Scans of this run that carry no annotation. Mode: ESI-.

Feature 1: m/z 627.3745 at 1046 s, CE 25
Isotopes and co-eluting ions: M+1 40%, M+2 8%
TOP [> 60 %]: [202.0788]
HIGH [25–60 %]: [627.3746]
MID [5–25 %]: [202.1009]
LOW [≤ 5 %]: [202.0379, 202.1077, 202.1136, 202.8895]

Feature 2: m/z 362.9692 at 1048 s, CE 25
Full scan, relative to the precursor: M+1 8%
TOP [> 60 %]: [168.9893, 202.0788, 318.9798]
MID [5–25 %]: [118.9923, 202.1012, 202.1074]
LOW [≤ 5 %]: [202.8870, 318.9579, 319.9826]

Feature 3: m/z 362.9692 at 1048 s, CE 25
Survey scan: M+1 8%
TOP [> 60 %]: [202.0788]
HIGH [25–60 %]: [168.9893, 318.9798]
MID [5–25 %]: [118.9923, 202.1010, 202.1077]
LOW [≤ 5 %]: [202.8887, 319.9829]

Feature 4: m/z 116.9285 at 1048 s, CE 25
TOP [> 60 %]: [116.9282]
HIGH [25–60 %]: [99.9255]
MID [5–25 %]: [73.0291]
LOW [≤ 5 %]: [70.0186, 71.0499, 99.0086]

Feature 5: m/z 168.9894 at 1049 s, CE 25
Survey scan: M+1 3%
TOP [> 60 %]: [168.9894]
LOW [≤ 5 %]: [59.3044, 59.8662, 65.2310, 66.2882, 67.0631, 67.1259, 69.6274, 75.8588, 83.3277, 96.1981, 104.4055, 113.6917]

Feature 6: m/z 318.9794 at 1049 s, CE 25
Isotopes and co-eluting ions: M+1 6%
TOP [> 60 %]: [168.9893, 202.0788, 318.9798]
HIGH [25–60 %]: [118.9923]
MID [5–25 %]: [169.9927, 202.1010]
LOW [≤ 5 %]: [119.9958, 202.1141]

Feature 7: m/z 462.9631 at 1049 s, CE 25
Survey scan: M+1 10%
TOP [> 60 %]: [202.0788]
MID [5–25 %]: [202.0501, 202.1012]
LOW [≤ 5 %]: [201.0710, 202.1074, 202.8864, 418.9744]

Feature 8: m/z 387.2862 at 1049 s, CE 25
TOP [> 60 %]: [202.0788]
MID [5–25 %]: [161.0455, 202.0501, 202.1010]
LOW [≤ 5 %]: [73.0291, 89.0241, 97.0291, 101.0240, 179.0558, 202.1141, 202.8885]

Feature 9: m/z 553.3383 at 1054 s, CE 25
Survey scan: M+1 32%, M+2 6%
TOP [> 60 %]: [553.3384]
HIGH [25–60 %]: [202.0788]
MID [5–25 %]: [202.1013]
LOW [≤ 5 %]: [201.0714, 202.0501, 202.1073, 202.8880, 389.2697]

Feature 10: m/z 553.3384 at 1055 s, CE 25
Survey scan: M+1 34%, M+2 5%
TOP [> 60 %]: [202.0788, 553.3383]
MID [5–25 %]: [202.1010]
LOW [≤ 5 %]: [202.0384, 202.1075, 202.1136, 389.2696]

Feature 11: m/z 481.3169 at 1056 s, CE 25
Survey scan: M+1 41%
TOP [> 60 %]: [202.0788]
HIGH [25–60 %]: [481.3184]
MID [5–25 %]: [202.1010]
LOW [≤ 5 %]: [202.1076]

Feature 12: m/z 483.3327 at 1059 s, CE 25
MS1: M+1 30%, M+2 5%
TOP [> 60 %]: [202.0788]
HIGH [25–60 %]: [483.3339]
MID [5–25 %]: [202.1013, 202.1074]
LOW [≤ 5 %]: [202.8883]

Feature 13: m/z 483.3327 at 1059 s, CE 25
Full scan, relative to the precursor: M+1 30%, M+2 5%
TOP [> 60 %]: [202.0788]
MID [5–25 %]: [202.0504, 202.1011, 483.3338]
LOW [≤ 5 %]: [202.0440, 202.1075, 202.8879]

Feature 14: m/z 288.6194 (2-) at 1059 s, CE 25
TOP [> 60 %]: [202.0788]
MID [5–25 %]: [202.1012, 202.1074, 288.6198]
LOW [≤ 5 %]: [150.9395]

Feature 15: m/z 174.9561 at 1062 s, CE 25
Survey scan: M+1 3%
TOP [> 60 %]: [146.9610]
HIGH [25–60 %]: [118.9660]
MID [5–25 %]: [70.9379, 88.8904, 91.0606, 91.9163, 119.1156, 129.1420, 174.9556]

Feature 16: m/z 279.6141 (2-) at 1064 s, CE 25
TOP [> 60 %]: [202.0788]
MID [5–25 %]: [202.1013, 279.6147]
LOW [≤ 5 %]: [96.9597, 201.2754, 202.0388, 202.0428, 202.1074, 202.1135, 202.8871]

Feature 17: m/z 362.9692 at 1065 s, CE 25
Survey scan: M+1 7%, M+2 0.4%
TOP [> 60 %]: [168.9893, 202.0788, 318.9797]
HIGH [25–60 %]: [118.9923]
MID [5–25 %]: [202.1013, 202.8874, 319.9834]
LOW [≤ 5 %]: [202.1136, 319.0013]

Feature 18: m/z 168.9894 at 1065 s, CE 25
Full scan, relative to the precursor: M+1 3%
TOP [> 60 %]: [168.9893]
LOW [≤ 5 %]: [59.9636, 96.9797, 150.9373]

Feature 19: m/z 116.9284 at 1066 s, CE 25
TOP [> 60 %]: [116.9282]
HIGH [25–60 %]: [99.9254]
MID [5–25 %]: [73.0291]
LOW [≤ 5 %]: [59.0135, 71.0499]

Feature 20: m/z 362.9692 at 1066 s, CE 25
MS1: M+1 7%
TOP [> 60 %]: [202.0788]
HIGH [25–60 %]: [168.9894, 318.9794]
MID [5–25 %]: [118.9925, 202.1012]
LOW [≤ 5 %]: [202.1075, 202.1127, 202.8878, 319.9828]

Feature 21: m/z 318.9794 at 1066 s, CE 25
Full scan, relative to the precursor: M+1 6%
TOP [> 60 %]: [168.9893, 202.0788, 318.9797]
HIGH [25–60 %]: [118.9923]
MID [5–25 %]: [202.1011, 202.1075]
LOW [≤ 5 %]: [169.9925, 202.0384, 202.1128, 202.8860]

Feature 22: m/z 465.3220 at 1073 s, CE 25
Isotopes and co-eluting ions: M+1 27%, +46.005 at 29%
TOP [> 60 %]: [202.0788]
MID [5–25 %]: [202.1012, 465.3233]
LOW [≤ 5 %]: [73.0290, 202.0130, 202.0442, 202.1074, 202.8864]

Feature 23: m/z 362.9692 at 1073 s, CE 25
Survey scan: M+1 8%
TOP [> 60 %]: [168.9893, 202.0788, 318.9797]
MID [5–25 %]: [118.9924, 202.1012, 202.1077]
LOW [≤ 5 %]: [202.1197, 202.8882, 319.0018, 319.9829]

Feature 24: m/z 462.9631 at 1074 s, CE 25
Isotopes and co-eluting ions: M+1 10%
TOP [> 60 %]: [202.0788]
MID [5–25 %]: [202.1011]
LOW [≤ 5 %]: [168.9892, 202.0443, 202.1074, 202.8873]

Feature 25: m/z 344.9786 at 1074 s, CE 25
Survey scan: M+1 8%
TOP [> 60 %]: [202.0788]
MID [5–25 %]: [202.0504, 202.1011, 202.1075]
LOW [≤ 5 %]: [150.9401, 202.8857, 280.9832]

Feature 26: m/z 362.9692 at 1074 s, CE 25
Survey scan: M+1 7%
TOP [> 60 %]: [202.0788]
HIGH [25–60 %]: [168.9893, 318.9797]
MID [5–25 %]: [118.9924, 202.1012, 202.1075]
LOW [≤ 5 %]: [202.1192, 202.8884, 319.9829]

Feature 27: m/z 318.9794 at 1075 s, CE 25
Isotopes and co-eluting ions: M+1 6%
TOP [> 60 %]: [168.9893, 202.0788, 318.9798]
HIGH [25–60 %]: [118.9923]
MID [5–25 %]: [169.9926, 202.0959, 202.1006]
LOW [≤ 5 %]: [150.9389, 202.1140, 202.8856]

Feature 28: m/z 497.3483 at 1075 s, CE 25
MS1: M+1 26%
TOP [> 60 %]: [202.0788]
MID [5–25 %]: [202.0500, 202.1012, 497.3502]
LOW [≤ 5 %]: [89.0242, 202.1144]

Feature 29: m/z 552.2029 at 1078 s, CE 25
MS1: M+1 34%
TOP [> 60 %]: [202.0788]
HIGH [25–60 %]: [552.2033]
MID [5–25 %]: [202.1012, 460.1928, 461.1996, 462.2077, 506.2001, 507.2057]
LOW [≤ 5 %]: [201.0711, 202.1073, 202.8880, 463.2130, 476.1869, 479.2114]

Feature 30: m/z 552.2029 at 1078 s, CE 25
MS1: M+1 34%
TOP [> 60 %]: [202.0788]
MID [5–25 %]: [202.1012, 461.2002, 462.2071, 507.2064, 508.2097, 552.2046]
LOW [≤ 5 %]: [145.0506, 202.1074, 202.8855, 460.1940, 463.2127, 479.2108, 506.2026]

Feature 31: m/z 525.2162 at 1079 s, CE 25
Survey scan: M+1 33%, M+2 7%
TOP [> 60 %]: [202.0788]
HIGH [25–60 %]: [116.9282]
MID [5–25 %]: [202.1012, 202.1077]

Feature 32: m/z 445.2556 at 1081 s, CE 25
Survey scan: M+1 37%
TOP [> 60 %]: [202.0788]
MID [5–25 %]: [202.0435, 202.1011, 202.1077]
LOW [≤ 5 %]: [150.9338, 445.2549]

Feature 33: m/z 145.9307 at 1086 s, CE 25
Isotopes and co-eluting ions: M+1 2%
TOP [> 60 %]: [83.0498, 100.9331, 101.0605]

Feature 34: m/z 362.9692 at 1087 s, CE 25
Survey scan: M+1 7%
TOP [> 60 %]: [168.9893, 202.0788]
HIGH [25–60 %]: [318.9797]
MID [5–25 %]: [118.9923, 202.1009, 202.1075]
LOW [≤ 5 %]: [202.1140, 202.8875, 319.9825]

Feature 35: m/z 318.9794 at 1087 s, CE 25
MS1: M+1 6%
TOP [> 60 %]: [168.9893, 318.9798]
HIGH [25–60 %]: [118.9923, 202.0788]
MID [5–25 %]: [202.1012]

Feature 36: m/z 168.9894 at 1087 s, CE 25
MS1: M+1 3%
TOP [> 60 %]: [168.9894]
LOW [≤ 5 %]: [74.9424, 141.1497, 150.9051, 150.9222, 150.9382, 150.9463, 150.9539, 152.0276]

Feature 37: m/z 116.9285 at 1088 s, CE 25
TOP [> 60 %]: [116.9282]
HIGH [25–60 %]: [99.9255]
MID [5–25 %]: [73.0291]
LOW [≤ 5 %]: [59.0136, 71.0497, 86.1224, 99.0085]

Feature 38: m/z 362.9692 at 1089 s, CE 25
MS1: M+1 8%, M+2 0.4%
TOP [> 60 %]: [202.0788]
HIGH [25–60 %]: [168.9893, 318.9797]
MID [5–25 %]: [118.9924, 202.0960, 202.1007, 202.1075]
LOW [≤ 5 %]: [169.9930, 202.1193, 319.9827]

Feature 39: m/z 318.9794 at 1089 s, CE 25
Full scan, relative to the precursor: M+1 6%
TOP [> 60 %]: [168.9893, 202.0788, 318.9798]
HIGH [25–60 %]: [118.9923]
MID [5–25 %]: [169.9929, 202.1007, 202.1075]
LOW [≤ 5 %]: [202.1138, 202.8871]

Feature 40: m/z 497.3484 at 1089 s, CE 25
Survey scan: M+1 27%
TOP [> 60 %]: [202.0788]
MID [5–25 %]: [202.0501, 202.1010, 497.3495]
LOW [≤ 5 %]: [202.0446, 202.1075, 202.1146, 202.8893]

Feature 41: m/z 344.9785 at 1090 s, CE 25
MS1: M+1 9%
TOP [> 60 %]: [202.0788]
MID [5–25 %]: [202.1010]
LOW [≤ 5 %]: [150.9383, 201.0714, 202.0444, 202.1074, 202.8859, 280.9832]

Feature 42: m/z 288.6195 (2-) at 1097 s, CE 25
TOP [> 60 %]: [202.0788]
MID [5–25 %]: [202.1010, 288.6200]
LOW [≤ 5 %]: [201.2742, 202.0441, 202.1075, 202.8889]

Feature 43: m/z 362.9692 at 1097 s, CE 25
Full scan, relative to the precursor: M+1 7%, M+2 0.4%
TOP [> 60 %]: [168.9893, 202.0788, 318.9797]
MID [5–25 %]: [118.9923, 202.1012, 202.1074]
LOW [≤ 5 %]: [169.9929, 202.0491, 319.0013, 319.9827]

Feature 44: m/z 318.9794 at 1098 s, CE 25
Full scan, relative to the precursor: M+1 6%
TOP [> 60 %]: [168.9893, 318.9797]
HIGH [25–60 %]: [118.9923, 202.0788]
MID [5–25 %]: [202.1009]
LOW [≤ 5 %]: [169.9926, 202.1074]

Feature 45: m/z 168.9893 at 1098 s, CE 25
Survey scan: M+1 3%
TOP [> 60 %]: [168.9894]
LOW [≤ 5 %]: [56.0207, 59.9685, 64.0391, 105.9299, 146.0906, 152.0529]

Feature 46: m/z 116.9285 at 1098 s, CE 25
TOP [> 60 %]: [116.9282]
HIGH [25–60 %]: [99.9255]
MID [5–25 %]: [73.0291]
LOW [≤ 5 %]: [71.0499, 99.0083]

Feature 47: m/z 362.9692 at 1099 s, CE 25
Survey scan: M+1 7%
TOP [> 60 %]: [202.0788]
HIGH [25–60 %]: [168.9893, 318.9797]
MID [5–25 %]: [118.9923, 202.1011, 202.1075]
LOW [≤ 5 %]: [201.0712, 202.8881, 319.9832]

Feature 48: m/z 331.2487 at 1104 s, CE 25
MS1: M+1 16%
TOP [> 60 %]: [202.0788]
HIGH [25–60 %]: [331.2490]
MID [5–25 %]: [202.1010]
LOW [≤ 5 %]: [185.1184, 202.1074, 202.1139, 202.8876, 215.1294, 313.2392]

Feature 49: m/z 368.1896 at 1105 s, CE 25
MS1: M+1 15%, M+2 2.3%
TOP [> 60 %]: [202.0788]
MID [5–25 %]: [202.0500, 202.1012]
LOW [≤ 5 %]: [202.1136, 202.8900, 246.2224, 290.2135, 324.1994, 368.1902]

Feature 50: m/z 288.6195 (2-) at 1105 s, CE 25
TOP [> 60 %]: [202.0788]
MID [5–25 %]: [202.0499, 202.1010, 288.6198]
LOW [≤ 5 %]: [96.9599, 202.1140]

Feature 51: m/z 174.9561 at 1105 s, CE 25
TOP [> 60 %]: [146.9610]
HIGH [25–60 %]: [118.9659]
MID [5–25 %]: [57.0408, 65.0034, 83.9015, 134.9070, 146.0992, 174.9559]

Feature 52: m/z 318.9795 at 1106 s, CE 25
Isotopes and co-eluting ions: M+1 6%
TOP [> 60 %]: [168.9893, 318.9798]
HIGH [25–60 %]: [118.9923, 202.0788]
MID [5–25 %]: [202.1010]
LOW [≤ 5 %]: [202.1076]

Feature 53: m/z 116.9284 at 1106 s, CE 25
TOP [> 60 %]: [116.9282]
HIGH [25–60 %]: [99.9255]
MID [5–25 %]: [73.0291]
LOW [≤ 5 %]: [71.0498, 99.0085]

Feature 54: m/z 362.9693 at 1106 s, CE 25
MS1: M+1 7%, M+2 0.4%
TOP [> 60 %]: [168.9893, 202.0788]
HIGH [25–60 %]: [318.9797]
MID [5–25 %]: [118.9923, 202.1011, 202.1075]
LOW [≤ 5 %]: [202.1131, 319.9838]

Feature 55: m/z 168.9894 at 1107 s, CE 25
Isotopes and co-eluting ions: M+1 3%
TOP [> 60 %]: [168.9893]
LOW [≤ 5 %]: [99.1322, 150.9342, 150.9399, 167.1381]

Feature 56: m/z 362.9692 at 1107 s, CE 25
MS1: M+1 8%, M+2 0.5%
TOP [> 60 %]: [202.0788]
HIGH [25–60 %]: [168.9893, 318.9797]
MID [5–25 %]: [118.9923, 202.1012, 202.1074]
LOW [≤ 5 %]: [169.9929, 202.8874, 319.9832]

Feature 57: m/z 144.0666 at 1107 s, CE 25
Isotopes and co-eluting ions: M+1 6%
TOP [> 60 %]: [144.0664]
HIGH [25–60 %]: [102.1005]

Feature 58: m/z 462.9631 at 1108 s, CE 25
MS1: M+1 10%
TOP [> 60 %]: [202.0788]
MID [5–25 %]: [202.1012, 202.1076]
LOW [≤ 5 %]: [168.9896, 202.8878, 218.9867]

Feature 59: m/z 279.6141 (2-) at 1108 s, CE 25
TOP [> 60 %]: [202.0788]
MID [5–25 %]: [201.2748, 202.0501, 202.1011, 202.8875, 279.6146]
LOW [≤ 5 %]: [96.9597, 202.0442, 202.1075, 462.2696]

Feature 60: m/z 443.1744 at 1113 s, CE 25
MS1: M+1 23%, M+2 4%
TOP [> 60 %]: [202.0788]
HIGH [25–60 %]: [443.1757]
MID [5–25 %]: [202.0505, 202.1009]
LOW [≤ 5 %]: [202.1078, 202.1130, 202.8878]

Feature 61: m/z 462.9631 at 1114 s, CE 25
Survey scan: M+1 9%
TOP [> 60 %]: [202.0788]
MID [5–25 %]: [202.0499, 202.1010]
LOW [≤ 5 %]: [168.9894, 202.0445, 202.1075, 418.9744]

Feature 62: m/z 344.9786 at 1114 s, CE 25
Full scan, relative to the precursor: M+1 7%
TOP [> 60 %]: [202.0788]
MID [5–25 %]: [202.0435, 202.1011]
LOW [≤ 5 %]: [201.0713, 202.1074, 202.1198]

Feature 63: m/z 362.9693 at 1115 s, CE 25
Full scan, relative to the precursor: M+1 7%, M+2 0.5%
TOP [> 60 %]: [168.9893, 202.0788, 318.9798]
MID [5–25 %]: [118.9924, 202.1012]
LOW [≤ 5 %]: [202.0386, 202.1079, 202.1133, 319.0016, 319.9827]

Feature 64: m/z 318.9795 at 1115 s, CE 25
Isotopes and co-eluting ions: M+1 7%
TOP [> 60 %]: [168.9893, 318.9797]
HIGH [25–60 %]: [118.9923, 202.0788]
MID [5–25 %]: [202.1010]
LOW [≤ 5 %]: [202.0432, 202.1079]

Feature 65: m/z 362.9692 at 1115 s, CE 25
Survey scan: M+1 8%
TOP [> 60 %]: [202.0788]
HIGH [25–60 %]: [168.9893, 318.9798]
MID [5–25 %]: [118.9923, 202.1012, 202.1075]
LOW [≤ 5 %]: [169.9928, 202.1131, 202.8889, 319.9829]

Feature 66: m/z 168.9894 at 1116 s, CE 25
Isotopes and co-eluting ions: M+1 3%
TOP [> 60 %]: [168.9893]
LOW [≤ 5 %]: [61.0671, 74.0949, 79.0695, 135.1085]

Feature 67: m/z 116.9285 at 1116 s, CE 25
TOP [> 60 %]: [116.9282]
HIGH [25–60 %]: [99.9255]
MID [5–25 %]: [73.0291]
LOW [≤ 5 %]: [59.0133, 99.0084]

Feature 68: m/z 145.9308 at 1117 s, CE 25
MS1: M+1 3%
TOP [> 60 %]: [101.0605]
HIGH [25–60 %]: [80.9951, 83.0499, 87.0085, 100.9332, 122.8397, 123.9688]

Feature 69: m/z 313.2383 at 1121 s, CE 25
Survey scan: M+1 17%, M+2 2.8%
TOP [> 60 %]: [202.0788]
MID [5–25 %]: [202.1011, 202.1075, 313.2387]
LOW [≤ 5 %]: [202.8862]

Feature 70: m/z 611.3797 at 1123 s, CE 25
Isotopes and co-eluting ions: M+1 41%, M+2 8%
TOP [> 60 %]: [202.0788]
MID [5–25 %]: [202.0502, 202.1010, 611.3815]
LOW [≤ 5 %]: [202.1076, 202.1138, 202.8886]

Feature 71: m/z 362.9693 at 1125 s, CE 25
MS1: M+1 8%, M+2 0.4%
TOP [> 60 %]: [168.9893, 202.0788]
HIGH [25–60 %]: [318.9798]
MID [5–25 %]: [118.9923, 202.1011, 202.1075]
LOW [≤ 5 %]: [202.1136, 202.8866]

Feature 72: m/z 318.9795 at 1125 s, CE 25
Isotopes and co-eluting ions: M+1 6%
TOP [> 60 %]: [168.9893, 202.0788, 318.9798]
HIGH [25–60 %]: [118.9924]
MID [5–25 %]: [202.1013]
LOW [≤ 5 %]: [169.9926, 202.8885]

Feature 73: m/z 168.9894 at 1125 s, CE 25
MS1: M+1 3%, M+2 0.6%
TOP [> 60 %]: [168.9893]
LOW [≤ 5 %]: [143.9102, 145.8485, 159.8957]

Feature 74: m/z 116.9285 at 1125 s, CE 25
TOP [> 60 %]: [116.9282]
HIGH [25–60 %]: [99.9255]
MID [5–25 %]: [73.0291]
LOW [≤ 5 %]: [99.0083]

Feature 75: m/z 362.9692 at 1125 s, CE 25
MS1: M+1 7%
TOP [> 60 %]: [202.0788]
HIGH [25–60 %]: [168.9893, 318.9797]
MID [5–25 %]: [118.9923, 202.1011, 202.1075]
LOW [≤ 5 %]: [169.9934, 202.8872, 319.9827]

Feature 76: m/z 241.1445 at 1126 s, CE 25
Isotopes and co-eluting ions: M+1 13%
TOP [> 60 %]: [202.0788]
HIGH [25–60 %]: [197.1548]
MID [5–25 %]: [202.0434, 202.0505, 202.1010]
LOW [≤ 5 %]: [202.1075, 202.1197, 241.1445]

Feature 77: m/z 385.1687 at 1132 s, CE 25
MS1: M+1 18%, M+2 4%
TOP [> 60 %]: [202.0788]
HIGH [25–60 %]: [385.1695]
MID [5–25 %]: [96.9598, 202.0504, 202.1012]
LOW [≤ 5 %]: [202.0442, 202.1074]

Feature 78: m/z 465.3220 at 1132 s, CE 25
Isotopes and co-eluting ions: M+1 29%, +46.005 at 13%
TOP [> 60 %]: [202.0788]
MID [5–25 %]: [202.0500, 202.1011, 465.3235]
LOW [≤ 5 %]: [202.1074, 202.1192, 202.8887]

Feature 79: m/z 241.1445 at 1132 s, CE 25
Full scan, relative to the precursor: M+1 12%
TOP [> 60 %]: [202.0788]
MID [5–25 %]: [197.1547, 202.0442, 202.1011, 241.1448]
LOW [≤ 5 %]: [202.1074, 202.1197]

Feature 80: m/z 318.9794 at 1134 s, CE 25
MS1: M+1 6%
TOP [> 60 %]: [168.9893, 202.0788, 318.9798]
HIGH [25–60 %]: [118.9923]
MID [5–25 %]: [169.9927, 202.0445, 202.0496, 202.1012, 202.1073]
LOW [≤ 5 %]: [202.1196]

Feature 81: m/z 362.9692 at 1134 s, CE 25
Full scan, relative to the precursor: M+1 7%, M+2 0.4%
TOP [> 60 %]: [168.9893, 202.0788, 318.9798]
MID [5–25 %]: [118.9923, 202.1010, 202.1073]
LOW [≤ 5 %]: [202.1141, 202.8880, 319.9835]

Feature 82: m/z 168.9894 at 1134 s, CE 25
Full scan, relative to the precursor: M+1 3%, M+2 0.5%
TOP [> 60 %]: [168.9894]
LOW [≤ 5 %]: [52.4430, 55.2542, 58.5951, 58.7137, 61.1557, 61.7567, 73.1831, 106.8858, 108.9991, 127.5246, 136.3308]

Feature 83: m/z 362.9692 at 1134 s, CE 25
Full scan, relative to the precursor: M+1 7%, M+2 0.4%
TOP [> 60 %]: [202.0788]
HIGH [25–60 %]: [168.9893, 318.9795]
MID [5–25 %]: [118.9924, 202.0499, 202.1012]
LOW [≤ 5 %]: [150.9391, 201.0710, 202.0445, 202.1073, 202.8861, 319.9823]

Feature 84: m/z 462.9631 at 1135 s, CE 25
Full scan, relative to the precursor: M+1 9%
TOP [> 60 %]: [202.0788]
MID [5–25 %]: [202.0504, 202.1011]
LOW [≤ 5 %]: [168.9895, 202.1140, 202.8881, 418.9728]

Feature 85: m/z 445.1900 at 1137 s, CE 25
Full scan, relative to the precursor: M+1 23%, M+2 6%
TOP [> 60 %]: [202.0788, 445.1906]
MID [5–25 %]: [202.1012, 202.1075]
LOW [≤ 5 %]: [96.9598]

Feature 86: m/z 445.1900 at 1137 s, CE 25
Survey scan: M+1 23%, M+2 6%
TOP [> 60 %]: [202.0788]
HIGH [25–60 %]: [445.1907]
MID [5–25 %]: [202.1010, 202.1074]
LOW [≤ 5 %]: [96.9599, 202.8889]

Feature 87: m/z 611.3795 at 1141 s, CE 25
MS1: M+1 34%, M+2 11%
TOP [> 60 %]: [202.0788]
MID [5–25 %]: [202.1012, 611.3813]
LOW [≤ 5 %]: [202.0433, 202.1078, 202.1134]

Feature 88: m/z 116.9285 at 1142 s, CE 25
TOP [> 60 %]: [116.9282]
HIGH [25–60 %]: [99.9255]
MID [5–25 %]: [73.0291]
LOW [≤ 5 %]: [99.0084]

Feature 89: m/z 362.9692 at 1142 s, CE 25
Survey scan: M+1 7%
TOP [> 60 %]: [168.9893, 202.0788, 318.9798]
MID [5–25 %]: [118.9923, 202.1011]
LOW [≤ 5 %]: [169.9930, 202.1075, 202.1137, 319.9831]

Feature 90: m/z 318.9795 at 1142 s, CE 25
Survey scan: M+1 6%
TOP [> 60 %]: [168.9893, 318.9797]
HIGH [25–60 %]: [118.9923, 202.0788]
MID [5–25 %]: [202.1009]
LOW [≤ 5 %]: [202.1075]

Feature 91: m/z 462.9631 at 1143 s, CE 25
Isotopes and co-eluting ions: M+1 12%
TOP [> 60 %]: [202.0788]
MID [5–25 %]: [202.0499, 202.1014]
LOW [≤ 5 %]: [168.9895, 202.1143, 418.9737]

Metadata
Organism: Homo sapiens
Mass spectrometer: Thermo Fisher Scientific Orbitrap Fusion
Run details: material: infant stool; extract: methanol; clinical group: maternal vitamin D deficient (25-D <20 ng/mL); sample source: Infant Stool MS Ionization; chromatography: Reversed phase; Phenomenex Luna C18 (100 mm x 1 mm, 3-micron, 100 angstrom Pore)
Project: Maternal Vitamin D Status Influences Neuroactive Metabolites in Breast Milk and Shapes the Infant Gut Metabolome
